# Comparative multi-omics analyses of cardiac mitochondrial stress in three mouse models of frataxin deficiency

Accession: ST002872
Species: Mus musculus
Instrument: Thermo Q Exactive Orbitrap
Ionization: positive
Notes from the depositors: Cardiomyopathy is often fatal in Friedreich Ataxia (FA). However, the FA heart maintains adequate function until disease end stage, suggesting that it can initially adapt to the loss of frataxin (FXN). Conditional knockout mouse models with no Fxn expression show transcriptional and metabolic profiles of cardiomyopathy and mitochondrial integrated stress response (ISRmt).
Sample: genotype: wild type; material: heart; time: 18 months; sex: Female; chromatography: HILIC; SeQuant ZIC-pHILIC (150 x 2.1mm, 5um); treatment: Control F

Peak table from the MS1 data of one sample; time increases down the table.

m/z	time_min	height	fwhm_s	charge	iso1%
101.107	8.04	5.1e4	73	-	-
383.011	8.04	4.7e4	18	-	-
229.173	8.04	4.3e4	6	-	-
100.039	8.04	4.3e4	85	-	-
198.011	8.04	3.6e4	16	-	-
266.006	8.06	3.8e4	16	-	-
266.093	8.06	3.8e4	6	-	-
358.012	8.08	4.3e4	15	-	-
212.149	8.08	3.6e4	45	-	-
135.003	8.10	1.5e5	23	-	-
236.038	8.10	1.4e5	23	-	-
369.028	8.10	8.8e4	23	-	-
398.989	8.10	7.0e4	18	-	-
194.085	8.10	6.6e4	53	-	-
230.033	8.10	6.6e4	20	-	-
353.050	8.10	5.1e4	23	-	-
84.081	8.12	1.0e5	42	-	-
269.081	8.12	9.8e4	15	-	-
323.003	8.12	5.9e4	16	-	-
234.133	8.12	5.8e4	35	-	-
328.001	8.12	5.7e4	22	-	-
307.025	8.12	4.4e4	16	-	-
357.250	8.12	3.8e4	16	-	-
182.118	8.14	3.1e5	42	1	11
172.133	8.14	8.8e4	42	-	-
130.091	8.14	4.0e4	10	-	-
94.065	8.16	3.5e5	24	-	-
252.066	8.16	8.0e4	20	-	-
224.128	8.16	4.3e4	20	-	-
252.016	8.18	2.7e5	22	-	-
292.992	8.18	1.3e5	22	-	-
217.118	8.18	8.8e4	15	-	-
211.039	8.18	7.2e4	17	-	-
273.048	8.18	4.4e4	13	-	-
187.108	8.20	2.1e5	12	-	-
257.074	8.20	1.4e5	18	-	-
198.209	8.20	1.1e5	19	-	-
99.055	8.20	6.6e4	84	-	-
238.987	8.20	5.0e4	23	-	-
170.118	8.20	4.7e4	58	-	-
